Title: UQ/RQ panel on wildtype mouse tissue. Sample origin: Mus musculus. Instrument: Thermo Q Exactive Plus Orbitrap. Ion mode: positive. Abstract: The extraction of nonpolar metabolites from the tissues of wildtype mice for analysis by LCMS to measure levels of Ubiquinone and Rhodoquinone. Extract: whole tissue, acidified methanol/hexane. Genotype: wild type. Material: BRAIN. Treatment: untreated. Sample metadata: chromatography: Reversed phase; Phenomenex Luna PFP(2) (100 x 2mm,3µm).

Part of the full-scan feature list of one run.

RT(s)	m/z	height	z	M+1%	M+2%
245	839.526	2.2e5	-	-	-
245	628.195	5.7e5	1	57	42
247	771.616	1.7e5	-	-	-
249	728.606	2.8e6	1	46	14
249	710.596	9.7e5	1	48	12
249	750.590	5.3e5	1	47	-
249	672.524	1.1e5	1	45	21
250	766.561	1.8e5	-	-	-
252	752.529	2.6e5	-	-	-
253	632.988	1.0e5	1	22	-
253	621.444	1.3e5	-	-	-
254	661.507	1.7e5	1	41	-
255	702.216	7.1e5	1	70	52
255	772.634	3.8e5	-	-	-
255	794.615	2.9e5	-	-	-
255	754.630	2.8e5	1	46	-
255	691.029	1.4e5	2	52	-
255	720.561	2.6e5	-	-	-
255	725.519	1.9e5	-	-	-
256	728.588	1.2e5	-	-	-
256	824.665	5.2e5	1	53	-
256	752.514	4.5e5	-	-	-
256	746.580	4.3e5	1	48	-
256	846.647	3.1e5	1	58	-
256	751.531	3.1e5	-	-	-
256	690.528	1.9e5	1	40	-
256	632.486	1.5e5	1	37	-
256	662.009	1.2e5	-	-	-
257	798.651	8.1e5	1	52	-
257	780.639	5.7e5	1	52	-
257	720.051	1.3e5	-	-	-
257	618.584	1.1e5	-	-	-
258	820.626	6.3e5	1	53	-
258	656.510	1.5e5	1	50	-
258	664.462	4.9e5	1	36	9
258	620.438	3.4e5	-	-	-
258	836.602	1.9e5	1	52	-
258	962.628	1.8e5	1	69	-
258	907.675	1.0e5	1	74	-
259	782.664	1.0e6	1	51	-
259	804.636	9.6e5	1	51	-
259	708.490	4.6e5	1	42	12
259	764.646	4.0e5	1	56	-
259	756.644	2.1e5	-	-	-
259	819.464	1.8e5	-	-	-
259	923.608	1.5e5	-	-	-
259	967.645	1.4e5	1	65	38
259	602.593	1.1e5	1	18	-
259	863.502	1.0e5	-	-	-
259	995.692	1.0e5	-	-	-
259	757.629	9.9e4	-	-	-
261	830.650	8.3e5	1	51	-
261	790.660	4.6e5	1	38	-
261	719.551	1.7e5	-	-	-
261	628.606	1.4e5	1	40	-
261	749.071	1.4e5	1	20	-
261	778.091	1.2e5	1	23	-
261	776.235	3.6e5	1	69	58
261	796.532	2.7e5	1	50	-
261	679.449	2.1e5	-	-	-
261	840.551	1.7e5	1	48	-
261	835.631	1.4e5	2	52	-
262	812.666	2.6e5	1	56	-
262	794.654	2.1e5	-	-	-
262	834.638	2.1e5	-	-	-
263	779.563	9.3e5	-	-	-
263	748.592	4.3e5	1	48	-
263	774.610	1.2e6	1	49	-
263	795.536	1.9e5	-	-	-
264	848.658	1.4e6	1	52	17
264	809.673	1.0e6	1	29	-
264	864.635	5.1e5	-	-	-
264	796.665	2.4e5	1	48	-
264	797.546	1.3e5	-	-	-
264	866.631	1.1e5	-	-	-
265	839.628	1.2e5	-	-	-
266	949.558	1.6e5	-	-	-
267	863.477	1.1e5	-	-	-
269	855.740	2.6e6	1	57	18
269	883.776	8.0e5	1	59	-
269	897.747	3.5e5	-	-	-
269	868.734	1.4e5	-	-	-
269	924.767	1.2e5	-	-	-
269	810.998	4.0e5	1	50	-
269	810.934	2.8e5	-	-	-
269	871.743	2.2e5	-	-	-
269	923.748	1.6e5	-	-	-
270	810.684	5.5e7	1	54	-
270	792.672	2.1e7	1	54	15
270	630.618	6.3e6	1	47	11
270	648.629	2.9e6	1	46	-
270	685.393	1.6e6	1	38	14
270	765.587	1.3e6	-	-	-
270	730.423	8.1e5	-	-	-
270	604.606	7.1e5	-	-	-
270	612.607	6.9e5	1	48	22
270	832.403	4.4e5	-	-	-
270	810.364	3.7e5	1	58	-
270	739.577	3.0e5	1	45	22
270	810.277	1.6e5	-	-	-
270	607.559	9.9e4	-	-	-
270	784.670	6.1e6	1	52	-
270	766.663	2.2e6	1	50	13
270	782.658	1.7e6	1	57	-
270	864.635	6.3e5	1	47	-
270	905.509	5.4e5	-	-	-
270	839.639	3.4e5	-	-	-
270	949.530	2.6e5	-	-	-
270	638.602	2.2e5	1	43	-
270	863.495	1.8e5	-	-	-
270	903.572	1.8e5	1	75	-
270	879.594	1.4e5	1	57	-
270	811.088	1.3e5	-	-	-
271	832.663	5.5e7	1	54	19
271	760.586	1.3e7	1	47	16
271	848.648	9.7e6	1	55	30
271	807.593	6.0e6	-	-	-
271	781.580	5.1e6	-	-	-
271	806.661	4.9e6	-	-	-
271	822.641	4.6e6	1	49	-
271	836.662	4.5e6	1	52	-
271	826.677	4.5e6	1	50	-
271	800.663	3.2e6	1	56	-
271	796.675	2.7e6	1	47	-
271	782.574	2.7e6	-	-	-
271	802.649	2.6e6	1	48	23
271	809.683	1.8e6	-	-	-
271	776.631	1.8e6	1	47	22
271	838.648	8.5e5	-	-	-
271	646.615	7.8e5	1	47	-
271	786.605	7.6e5	1	64	-
271	620.600	6.1e5	1	51	-
271	634.617	5.5e5	1	39	-
271	818.649	4.8e5	1	53	-
271	852.647	4.7e5	1	42	-
271	830.662	4.6e5	1	51	-
271	832.336	4.2e5	1	46	-
271	728.561	3.9e5	1	46	-
271	832.993	3.9e5	1	53	-
271	840.690	3.7e5	1	47	-
271	730.570	3.6e5	1	45	-
271	622.613	3.3e5	-	-	-
271	658.536	3.2e5	1	45	-
271	641.520	3.1e5	-	-	-
271	752.557	2.9e5	-	-	-
271	664.622	2.8e5	1	45	-
271	797.558	2.6e5	-	-	-
271	832.924	2.5e5	-	-	-
271	666.631	2.3e5	-	-	-
271	805.643	2.2e5	-	-	-
271	640.623	2.0e5	-	-	-
271	754.568	1.8e5	-	-	-
271	628.606	1.8e5	1	29	-
271	756.593	1.8e5	1	71	-
271	928.781	1.8e5	-	-	-
271	702.547	1.7e5	-	-	-
271	602.589	1.6e5	-	-	-
271	616.594	1.5e5	-	-	-
271	623.552	1.4e5	-	-	-
271	703.553	1.2e5	1	51	-
271	929.760	1.2e5	-	-	-
271	764.623	1.2e5	-	-	-
272	812.692	1.0e7	1	32	34
272	734.570	4.1e6	1	45	11
272	788.617	3.6e6	1	45	14
272	650.642	1.1e6	1	33	20
272	862.668	5.0e5	-	-	-
272	746.586	2.7e5	1	39	-
272	732.557	2.6e5	1	43	-
272	758.595	2.5e5	1	59	-
272	774.606	2.3e5	-	-	-
272	858.681	1.9e5	1	52	-
272	606.539	1.9e5	-	-	-
272	902.752	1.2e5	1	70	-
272	691.516	1.1e5	-	-	-
272	748.602	1.1e5	-	-	-
272	706.535	1.0e5	-	-	-
272	783.568	6.4e5	-	-	-
272	906.514	2.8e5	1	37	-
272	911.724	1.7e5	-	-	-
272	950.539	1.3e5	-	-	-
272	951.681	1.3e5	-	-	-
272	615.583	1.2e5	-	-	-
272	936.709	1.1e5	-	-	-
272	868.721	1.1e5	-	-	-
272	844.653	1.0e5	-	-	-
273	786.680	6.3e5	1	41	-
273	744.574	1.3e5	-	-	-
273	601.523	1.2e5	-	-	-
273	824.696	2.0e6	1	52	-
273	846.678	1.7e6	1	55	-
273	856.751	3.8e5	-	-	-
273	895.726	2.5e5	1	60	-
273	876.676	2.4e5	-	-	-
273	700.577	2.2e5	1	56	-
273	686.559	2.1e5	1	52	-
273	854.716	2.1e5	-	-	-
273	897.746	2.1e5	-	-	-
273	869.728	2.0e5	-	-	-
273	644.636	1.8e5	1	50	-
273	921.755	1.6e5	-	-	-
273	867.672	1.5e5	-	-	-
273	917.707	1.4e5	1	75	-
273	935.721	1.4e5	-	-	-
273	909.681	1.4e5	-	-	-
273	877.712	1.2e5	-	-	-
273	913.744	1.1e5	-	-	-
273	705.530	1.1e5	-	-	-
274	798.684	7.3e5	1	54	-
274	893.714	2.0e5	1	73	-
274	714.587	1.9e5	1	56	-
274	919.729	1.9e5	-	-	-
274	891.695	1.0e5	1	78	-
274	618.620	1.0e5	1	40	-
274	950.564	1.0e5	-	-	-
274	934.743	9.9e4	-	-	-
274	820.664	7.0e5	1	51	-
274	609.586	1.4e5	-	-	-
274	665.458	1.2e5	-	-	-
274	772.601	1.2e5	-	-	-
275	610.632	3.0e5	-	-	-
275	611.626	1.8e5	-	-	-
275	604.525	1.1e5	-	-	-
276	729.420	1.8e6	-	-	-
276	641.367	9.5e5	1	38	15
276	774.449	7.6e5	1	42	11
276	939.829	6.5e5	1	65	-
276	713.446	4.4e5	1	41	10
276	669.421	4.0e5	1	40	9
276	757.470	3.9e5	1	43	9
276	731.422	3.2e5	1	30	-
276	603.531	2.8e5	-	-	-
276	866.644	2.6e5	-	-	-
276	767.601	2.4e5	1	51	19
276	961.805	2.4e5	1	65	-
276	949.561	2.3e5	-	-	-
276	709.497	1.8e5	1	19	-
276	647.461	1.7e5	-	-	-
276	867.662	1.6e5	-	-	-
276	923.629	1.5e5	-	-	-
276	626.399	1.2e5	-	-	-
276	907.678	1.1e5	-	-	-
276	771.427	1.0e5	-	-	-
276	956.865	1.0e5	-	-	-
279	860.702	1.1e5	-	-	-
280	924.272	1.9e5	1	84	66
281	623.387	7.4e5	1	44	-
281	696.476	1.5e5	1	49	-
281	773.446	1.7e6	-	-	-
281	625.395	3.3e5	-	-	-
281	801.496	2.9e5	1	45	15
281	620.439	2.7e5	1	37	-
281	845.512	1.9e5	1	48	9
281	967.644	1.7e5	1	51	-
281	879.589	1.3e5	-	-	-
281	806.567	1.1e5	1	64	-
282	663.455	2.0e7	1	48	12
282	680.481	6.9e6	1	46	11
282	708.511	5.1e6	1	49	13
282	736.544	1.8e6	1	51	15
282	817.470	1.3e6	1	46	19
282	812.701	1.1e6	1	52	18
282	861.491	9.4e5	1	46	18
282	750.522	6.9e5	1	49	77
282	701.410	6.0e5	1	45	16
282	607.392	5.5e5	1	42	10
282	762.572	3.6e5	1	51	25
282	796.546	2.9e5	1	53	-
282	906.532	2.4e5	-	-	-
282	722.518	2.0e5	1	42	81
282	923.604	1.6e5	1	57	-
282	836.566	1.4e5	-	-	-
282	663.221	1.3e5	1	53	-
282	975.775	1.2e5	1	71	-
282	892.697	1.1e5	-	-	-
282	663.690	1.1e5	1	48	-
282	794.692	4.0e5	1	60	-
282	726.461	2.0e5	1	30	-
284	834.684	1.4e6	1	51	-
286	821.650	1.1e5	-	-	-
289	646.606	1.3e5	1	43	-
290	685.393	1.2e6	-	-	-
290	906.512	2.0e5	-	-	-
290	797.541	1.3e5	-	-	-
294	686.397	4.3e5	-	-	-
294	796.544	2.6e5	-	-	-
294	923.602	1.2e5	1	56	-
298	750.407	1.3e5	-	-	-
298	647.461	1.2e5	1	49	24
298	603.524	2.2e5	1	41	14
298	810.586	1.3e5	-	-	-
300	610.186	1.5e6	1	61	44
301	610.627	4.9e5	1	44	-
301	771.613	1.1e5	-	-	-
302	792.677	1.2e5	1	46	-
303	648.632	1.6e5	1	52	18
303	638.662	1.1e5	-	-	-
310	907.681	1.2e5	1	62	-
314	797.546	1.2e5	-	-	-
319	638.660	2.0e5	1	49	-
320	684.205	7.6e5	1	68	55
320	615.581	6.2e5	1	43	10
321	949.525	1.5e5	-	-	-
323	935.724	1.3e5	1	66	-
323	891.697	1.0e5	1	59	-
324	909.712	2.2e5	1	63	-
324	904.764	1.3e5	-	-	-
324	883.700	1.3e5	1	54	-
324	628.377	1.0e5	1	35	-
327	699.598	1.3e5	1	42	16
340	893.717	2.4e5	1	55	-
340	949.527	1.6e5	-	-	-
340	919.727	1.3e5	1	64	-
342	867.705	1.1e5	1	61	-
353	921.754	1.0e5	1	64	-
359	906.514	1.4e5	-	-	-
360	758.224	3.7e5	1	74	62
369	640.590	1.9e5	1	45	11
377	668.621	2.5e5	-	-	-
380	669.621	1.2e5	-	-	-
389	949.527	1.0e5	-	-	-
392	612.613	1.2e5	1	44	-
392	863.485	1.1e5	-	-	-
393	949.559	1.0e5	1	52	-
407	696.652	2.1e5	1	51	13
407	638.607	1.5e5	1	50	21
415	666.641	1.4e5	1	45	-
416	833.243	2.0e5	-	-	-
416	834.242	1.8e5	1	55	28
418	832.242	2.5e5	-	-	-
486	906.262	9.9e4	-	-	-
582	615.578	1.0e5	1	41	-
582	786.501	8.7e5	1	51	-
582	840.556	2.1e6	1	55	-
582	793.467	7.5e5	-	-	-
582	802.476	2.6e5	-	-	-
582	722.509	1.4e5	1	50	-
583	788.619	5.9e6	1	47	-
583	810.601	3.3e6	1	51	-
583	786.603	1.7e6	-	-	-
583	796.587	1.6e6	1	51	16
583	834.604	9.6e5	1	50	-
583	812.627	6.1e5	-	-	-
583	859.434	5.5e5	1	58	-
583	832.593	5.3e5	1	52	-
583	778.586	3.5e5	-	-	-
583	774.608	3.2e5	-	-	-
583	814.659	3.1e5	-	-	-
583	772.537	2.7e5	-	-	-
583	805.029	2.6e5	2	87	-
583	781.601	2.4e5	-	-	-
583	769.557	2.4e5	-	-	-
583	901.519	2.2e5	1	69	45
583	770.576	2.1e5	-	-	-
583	764.234	2.0e5	-	-	-
583	764.294	1.8e5	-	-	-
583	794.488	1.5e5	-	-	-
583	809.010	1.4e5	-	-	-
583	760.300	1.2e5	2	64	-
583	928.770	1.1e5	1	52	-
583	839.921	1.1e5	-	-	-
583	821.440	2.3e6	1	63	22
583	730.574	1.1e6	-	-	-
583	728.560	1.0e6	1	51	-
583	792.981	9.3e5	1	54	-
583	758.605	7.3e5	-	-	-
583	752.560	7.3e5	1	50	-
583	776.557	6.8e5	1	45	-
583	756.588	6.5e5	1	44	-
583	791.014	5.5e5	1	54	-
583	702.544	4.6e5	1	49	-
583	861.473	2.2e5	-	-	-
583	804.564	1.9e5	-	-	-
583	830.993	1.9e5	2	107	-
583	858.410	1.8e5	-	-	-
583	744.574	1.8e5	1	49	-
583	773.553	1.6e5	-	-	-
583	891.540	1.5e5	-	-	-
583	816.023	1.4e5	-	-	-
583	815.504	1.3e5	-	-	-
583	803.049	1.2e5	-	-	-
583	754.575	4.7e5	1	46	-
583	867.448	3.0e5	-	-	-
583	820.936	2.0e5	-	-	-
583	980.374	1.4e5	1	74	-
583	803.057	1.2e5	-	-	-
583	802.019	1.2e5	-	-	-
583	821.938	4.6e5	1	25	-
583	776.016	2.3e5	-	-	-
583	779.583	1.8e5	-	-	-
583	804.035	1.4e5	-	-	-
583	785.613	1.4e5	-	-	-
583	716.557	1.4e5	-	-	-
583	862.505	2.6e5	-	-	-
583	858.442	1.9e5	-	-	-
583	799.528	1.4e5	-	-	-
583	884.479	1.2e5	-	-	-
583	820.440	1.0e6	-	-	-
583	970.367	3.1e5	1	62	-
583	935.423	1.5e5	-	-	-
